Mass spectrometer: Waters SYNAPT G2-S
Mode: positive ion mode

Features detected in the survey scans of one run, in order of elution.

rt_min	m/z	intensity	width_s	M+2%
11.79	512.829	2.3e2	7	-
11.79	253.103	2.0e2	10	-
11.79	199.176	1.9e2	21	-
11.79	465.294	1.5e2	15	-
11.84	123.110	2.7e2	48	-
11.84	125.064	2.4e2	24	-
11.84	107.079	2.1e2	23	-
11.84	307.228	1.8e2	12	-
11.84	824.338	1.8e2	12	-
11.87	579.222	3.2e2	15	-
11.87	215.885	3.0e2	72	-
11.87	77.031	2.5e2	23	-
11.87	476.178	2.1e2	30	-
11.90	335.221	3.8e2	11	-
11.90	818.386	3.1e2	30	-
11.90	351.181	2.8e2	10	-
11.90	121.095	2.7e2	23	-
11.90	279.231	2.6e2	58	-
11.90	575.117	2.3e2	19	-
11.90	253.216	2.0e2	10	-
11.90	167.981	2.0e2	27	-
11.90	146.974	1.8e2	45	-
11.90	181.029	1.8e2	10	-
11.93	282.279	3.8e2	24	-
11.93	197.991	1.5e2	15	-
11.93	132.049	1.3e2	23	-
11.97	310.311	2.8e2	38	-
11.97	123.085	2.5e2	24	-
11.97	213.886	2.1e2	15	-
11.97	83.078	1.6e2	16	-
12.00	263.235	3.2e2	13	-
12.00	135.059	1.8e2	19	-
12.05	133.080	2.2e2	19	-
12.05	221.150	2.1e2	17	-
12.09	251.163	3.8e2	9	-
12.09	117.953	2.9e2	66	-
12.09	551.344	2.5e2	24	-
12.09	225.181	2.5e2	26	-
12.09	605.375	2.4e2	21	-
12.09	261.219	2.2e2	12	-
12.09	91.498	2.1e2	13	-
12.09	295.226	1.5e2	21	-
12.11	177.158	3.7e2	14	-
12.11	783.351	1.9e2	9	-
12.11	189.110	1.8e2	14	-
12.14	590.291	4.3e2	8	-
12.14	229.138	4.1e2	37	-
12.14	249.180	3.3e2	10	-
12.14	365.209	3.2e2	37	-
12.14	121.057	2.5e2	21	-
12.14	107.054	2.4e2	20	-
12.14	319.226	2.2e2	32	-
12.17	270.098	3.5e2	15	-
12.17	213.108	2.5e2	11	-
12.17	164.113	2.0e2	11	-
12.20	237.219	3.8e2	33	-
12.20	81.063	3.2e2	12	-
12.20	135.061	3.2e2	15	-
12.20	295.201	3.1e2	18	-
12.20	818.398	2.5e2	15	-
12.20	83.053	1.8e2	51	-
12.20	509.398	1.7e2	12	-
12.25	551.519	2.8e2	17	-
12.27	218.151	3.2e2	29	-
12.27	522.610	2.6e2	9	-
12.27	263.195	2.1e2	9	-
12.27	147.060	2.1e2	10	-
12.27	230.244	1.9e2	13	-
12.27	121.069	1.9e2	4	-
12.27	163.143	1.8e2	11	-
12.27	669.649	1.7e2	11	-
12.28	464.289	2.8e2	8	-
12.28	206.137	2.2e2	11	-
12.28	153.121	2.0e2	4	-
12.29	767.482	3.5e2	4	-
12.29	159.111	2.6e2	13	-
12.29	429.247	2.5e2	13	-
12.29	199.144	2.4e2	8	-
12.29	356.299	2.3e2	8	-
12.29	523.207	2.1e2	17	-
12.29	102.947	1.5e2	3	-
12.30	729.529	3.1e2	4	-
12.30	133.095	2.9e2	11	-
12.30	381.111	2.6e2	11	-
12.30	593.364	2.1e2	24	-
12.30	177.122	2.0e2	19	-
12.30	175.144	1.6e2	18	-
12.31	484.268	4.1e2	14	-
12.31	791.586	3.9e2	5	-
12.31	237.182	3.2e2	35	-
12.31	508.397	2.5e2	33	-
12.31	166.128	1.9e2	19	-
12.31	337.107	1.6e2	4	-
12.33	285.097	2.9e2	12	-
12.33	220.152	2.5e2	15	-
12.33	219.207	2.5e2	24	-
12.33	208.153	2.2e2	3	-
12.34	165.071	4.3e2	11	-
12.34	719.544	3.7e2	26	-
12.34	114.085	3.6e2	12	-
12.34	322.181	2.9e2	8	-
12.34	100.502	2.8e2	14	-
12.34	601.460	2.6e2	14	-
12.34	193.103	2.5e2	4	-
12.34	207.171	2.4e2	10	-
12.34	628.447	2.4e2	19	-
12.34	605.365	2.1e2	13	-
12.36	140.989	3.7e2	15	-
12.36	467.237	2.5e2	17	-
12.36	125.064	1.8e2	12	-
12.36	185.112	1.6e2	10	-
12.39	635.409	3.1e2	13	-
12.39	689.555	2.1e2	10	-
12.43	225.109	4.0e2	15	-
12.43	326.221	2.4e2	9	-
12.43	663.465	2.3e2	12	-
12.48	818.395	3.0e2	20	-
12.48	263.235	2.6e2	38	-
12.48	537.503	2.5e2	14	-
12.48	350.257	1.9e2	14	-
12.48	397.275	1.9e2	15	-
12.48	370.319	1.8e2	11	-
12.50	399.279	4.4e2	17	-
12.50	503.310	4.3e2	12	-
12.50	174.144	2.7e2	22	-
12.50	139.117	2.7e2	15	-
12.50	371.223	2.5e2	7	-
12.50	97.094	2.2e2	15	-
12.50	143.973	1.8e2	14	-
12.51	483.377	3.5e2	22	-
12.51	173.127	3.5e2	14	-
12.51	131.078	3.4e2	8	-
12.51	99.961	3.3e2	22	-
12.51	655.403	3.2e2	6	-
12.51	523.486	2.6e2	22	-
12.51	729.512	2.1e2	4	-
12.51	163.071	1.8e2	14	-
12.51	747.570	1.6e2	12	-
12.53	617.399	3.3e2	6	-
12.53	125.088	2.3e2	18	-
12.53	498.412	2.1e2	10	-
12.53	355.289	1.7e2	10	-
12.53	449.269	1.4e2	8	-
12.54	840.325	4.4e2	12	-
12.54	669.643	4.2e2	36	-
12.54	415.258	2.9e2	11	-
12.54	639.427	2.5e2	5	-
12.54	503.306	2.4e2	5	-
12.54	373.187	2.1e2	4	-
12.55	229.139	4.0e2	126	-
12.55	174.085	3.7e2	25	-
12.55	393.324	3.2e2	2	-
12.55	135.073	3.0e2	10	-
12.55	137.035	2.5e2	5	-
12.55	427.310	1.6e2	5	-
12.56	947.768	3.2e2	8	-
12.56	187.093	3.2e2	28	-
12.56	679.513	2.8e2	8	-
12.56	402.364	2.8e2	5	-
12.56	113.064	2.6e2	5	-
12.56	313.274	2.6e2	19	-
12.56	459.279	2.4e2	8	-
12.56	165.069	2.1e2	4	-
12.57	523.316	4.3e2	10	-
12.57	192.142	3.8e2	4	-
12.57	91.047	3.7e2	6	-
12.57	158.090	3.5e2	18	-
12.57	371.281	3.3e2	5	-
12.57	123.110	2.8e2	15	-
12.57	299.199	2.6e2	9	-
12.57	133.095	1.9e2	15	-
12.59	329.213	3.6e2	5	-
12.59	199.143	3.6e2	9	-
12.59	281.247	3.3e2	15	-
12.59	154.093	2.3e2	16	-
12.59	677.510	1.8e2	6	-
12.61	239.088	3.3e2	11	-
12.61	421.236	3.1e2	17	-
12.61	663.466	2.8e2	5	-
12.61	357.244	2.6e2	6	-
12.61	163.142	2.5e2	6	-
12.61	425.330	2.2e2	14	-
12.62	551.348	3.9e2	6	-
12.62	271.153	3.7e2	16	-
12.62	507.334	3.6e2	8	-
12.62	121.056	3.3e2	12	-
12.62	841.326	3.2e2	54	-
12.62	253.213	1.9e2	15	-
12.64	551.517	4.1e2	22	-
12.64	301.075	3.6e2	29	-
12.64	183.096	3.0e2	3	-
12.64	105.063	2.8e2	14	-
12.64	293.210	2.8e2	23	-
12.64	537.500	2.5e2	14	-
12.64	243.172	2.4e2	5	-
12.65	326.218	4.2e2	35	-
12.65	319.228	3.4e2	8	-
12.65	112.088	2.6e2	9	-
12.65	289.214	1.7e2	13	-
12.68	273.166	4.3e2	58	-
12.68	174.072	3.4e2	11	-
12.68	729.521	3.3e2	16	-
12.68	551.450	3.0e2	8	-
12.68	208.115	2.8e2	14	-
12.68	634.477	2.7e2	9	-
12.68	153.072	2.2e2	14	-
12.68	619.417	1.9e2	8	-
12.71	614.503	3.2e2	11	-
12.71	146.974	2.9e2	7	-
12.71	197.124	2.5e2	22	-
12.73	282.278	3.2e2	9	-
12.73	117.953	3.0e2	41	-
12.73	929.733	2.9e2	7	-
12.73	241.066	2.5e2	16	-
12.73	527.416	2.5e2	21	-
12.73	209.151	1.8e2	16	-
12.77	87.997	3.4e2	30	-
12.77	277.213	3.3e2	13	-
12.77	332.333	2.7e2	11	-
12.79	327.201	4.3e2	22	-
12.79	365.139	3.7e2	21	-
12.79	610.203	3.2e2	19	-
12.79	245.224	2.9e2	26	-
12.79	123.068	2.7e2	9	-
12.79	199.176	2.7e2	69	-
12.83	249.180	4.1e2	86	-
12.83	78.991	4.0e2	49	-
12.83	181.118	3.1e2	14	-
12.83	101.957	3.1e2	52	-
12.83	69.986	3.0e2	32	-
12.83	161.090	2.8e2	15	-
12.83	561.247	2.7e2	19	-
12.83	430.396	2.3e2	9	-
12.86	284.293	4.3e2	47	-
12.86	228.263	4.0e2	26	-
12.86	399.331	3.5e2	25	-
12.86	365.212	3.2e2	9	-
12.86	314.218	2.9e2	17	-
12.86	156.125	2.2e2	15	-
12.92	613.077	4.2e2	45	-
12.92	689.555	4.1e2	102	-
12.92	68.042	3.7e2	102	-
12.92	701.434	3.6e2	30	-
12.92	720.554	3.3e2	21	-
12.92	214.249	2.6e2	55	-
12.95	169.102	4.1e2	63	-
12.95	72.930	3.9e2	51	-
12.95	338.343	3.5e2	22	-
12.95	484.262	3.5e2	52	-
12.95	692.517	2.9e2	53	-
12.95	716.577	2.5e2	11	-
12.95	785.309	2.5e2	21	-
12.95	96.074	2.5e2	20	-
12.98	208.114	3.2e2	15	-
12.98	246.860	3.0e2	28	-
12.98	355.266	2.8e2	11	-
12.98	399.279	2.7e2	34	-
12.98	207.156	2.6e2	13	-
12.98	947.782	2.6e2	13	-
12.98	213.108	2.2e2	19	-
13.02	119.054	4.4e2	49	-
13.02	283.262	4.3e2	48	-
13.02	597.101	4.2e2	44	-
13.02	150.080	3.5e2	25	-
13.02	259.164	2.8e2	30	-
13.02	731.545	2.6e2	17	-
13.02	340.358	2.5e2	17	-
13.02	467.236	2.4e2	28	-
13.02	796.647	2.4e2	17	-
13.02	180.108	2.4e2	40	-
13.02	178.092	2.4e2	25	-
13.02	123.048	2.2e2	28	-
13.02	717.587	2.1e2	17	-
13.05	102.947	3.7e2	80	-
13.05	840.330	3.5e2	41	-
13.05	305.246	3.4e2	42	-
13.05	79.989	2.5e2	17	-
13.05	94.058	2.5e2	19	-
13.05	141.107	2.4e2	19	-
13.05	256.128	2.1e2	13	-
13.05	621.419	2.1e2	21	-
13.11	177.071	3.9e2	30	-
13.11	679.428	3.9e2	29	-
13.11	126.060	3.6e2	103	-
13.11	162.072	3.5e2	26	-
13.11	597.972	3.5e2	19	-
13.11	72.073	3.2e2	73	-
13.11	218.098	3.1e2	36	-
13.11	234.168	3.0e2	19	-
13.11	359.246	2.9e2	11	-
13.11	121.032	2.6e2	26	-
13.11	734.563	2.4e2	11	-
13.11	255.132	2.4e2	9	-
13.11	395.174	1.7e2	21	-
13.14	399.252	3.9e2	23	-
13.14	261.180	3.4e2	17	-
13.14	233.111	3.2e2	23	-
13.14	156.107	3.2e2	44	-
13.14	571.442	2.3e2	15	-
13.17	142.091	3.4e2	97	-
13.17	262.177	2.9e2	47	-
13.21	195.156	4.4e2	49	-
13.21	684.595	3.3e2	51	-
13.21	685.607	2.6e2	21	-
13.21	222.167	2.3e2	34	-
13.24	230.137	4.0e2	32	-
13.24	824.350	3.8e2	42	-
13.24	592.143	3.4e2	38	-
13.24	526.443	3.4e2	15	-
13.24	243.882	3.4e2	31	-
13.24	96.061	2.9e2	49	-
13.24	149.101	2.3e2	21	-
13.24	261.127	1.9e2	17	-
13.27	427.308	4.1e2	27	-
13.27	165.071	4.1e2	43	-
13.27	183.119	3.5e2	38	-
13.27	435.206	3.3e2	84	-
13.27	99.084	3.1e2	21	-
13.27	194.112	3.0e2	32	-
13.27	148.069	2.8e2	32	-
13.27	150.071	2.7e2	21	-
13.27	421.359	2.6e2	23	-
13.27	702.522	2.0e2	13	-
13.27	69.037	1.9e2	23	-
13.33	365.210	3.9e2	15	-
13.33	419.321	3.9e2	63	-
13.33	114.084	3.1e2	94	-
13.33	250.175	3.0e2	80	-
13.33	522.607	2.9e2	29	-
13.33	87.997	2.7e2	47	-
13.33	96.073	2.3e2	15	-
13.33	180.144	2.3e2	27	-
13.33	932.802	2.2e2	29	-
13.33	286.175	1.9e2	23	-
13.36	150.060	3.7e2	85	-
13.36	840.316	3.7e2	15	-
13.36	425.332	3.6e2	29	-
13.36	284.235	3.4e2	49	-
13.36	698.616	3.4e2	82	-
13.36	490.224	3.2e2	61	-
13.36	143.975	2.9e2	38	-
13.36	228.120	2.9e2	40	-
13.36	194.087	2.8e2	23	-
13.36	577.221	2.8e2	17	-
13.36	111.048	2.6e2	25	-
13.39	752.614	4.2e2	46	-
13.39	665.025	4.1e2	17	-
13.39	207.156	2.9e2	17	-
13.39	506.202	2.8e2	43	-
13.39	127.973	2.6e2	35	-
13.39	110.074	2.5e2	11	-
13.39	275.164	2.3e2	15	-
13.43	459.282	4.1e2	38	-
13.43	537.502	4.1e2	40	-
13.43	258.144	4.0e2	74	-
13.43	121.057	3.5e2	100	-
13.43	139.100	3.1e2	34	-
13.43	734.571	3.1e2	19	-
13.43	82.058	3.0e2	27	-
13.43	577.389	2.8e2	17	-
13.46	176.096	4.0e2	25	-
13.46	174.097	3.7e2	45	-
13.46	112.088	3.3e2	21	-
13.46	84.074	3.1e2	36	-
13.46	785.309	2.9e2	29	-
13.46	201.108	2.9e2	66	-
13.49	164.091	4.4e2	15	-
13.49	619.408	4.4e2	15	-
13.49	216.119	4.3e2	38	-
13.49	140.989	3.8e2	33	-
13.49	234.168	2.9e2	27	-
13.49	414.277	2.7e2	13	-
13.49	222.130	2.6e2	15	-
13.49	158.090	2.6e2	40	-
13.49	702.527	2.6e2	13	-
13.49	351.101	2.6e2	15	-
13.49	154.984	2.4e2	38	-
13.49	199.176	2.1e2	15	-
13.55	270.145	4.4e2	34	-
13.55	178.128	4.3e2	66	-
13.55	255.133	3.9e2	31	-
13.55	113.084	3.6e2	21	-
13.55	99.048	3.3e2	51	-
13.55	141.106	2.6e2	13	-
13.55	171.132	2.6e2	21	-
13.55	371.230	2.3e2	29	-
13.58	230.137	4.0e2	19	-
13.58	413.297	3.0e2	34	-
13.58	137.064	2.7e2	34	-
13.58	271.103	2.5e2	19	-
13.58	110.076	2.4e2	9	-
13.58	397.273	2.4e2	13	-
13.58	149.087	2.3e2	36	-
13.62	246.145	3.6e2	21	-
13.62	227.101	3.6e2	57	-
13.62	523.485	3.5e2	68	-
13.62	745.615	2.0e2	23	-
13.62	591.234	1.9e2	17	-
13.62	241.881	1.9e2	25	-
13.65	96.048	3.9e2	44	-
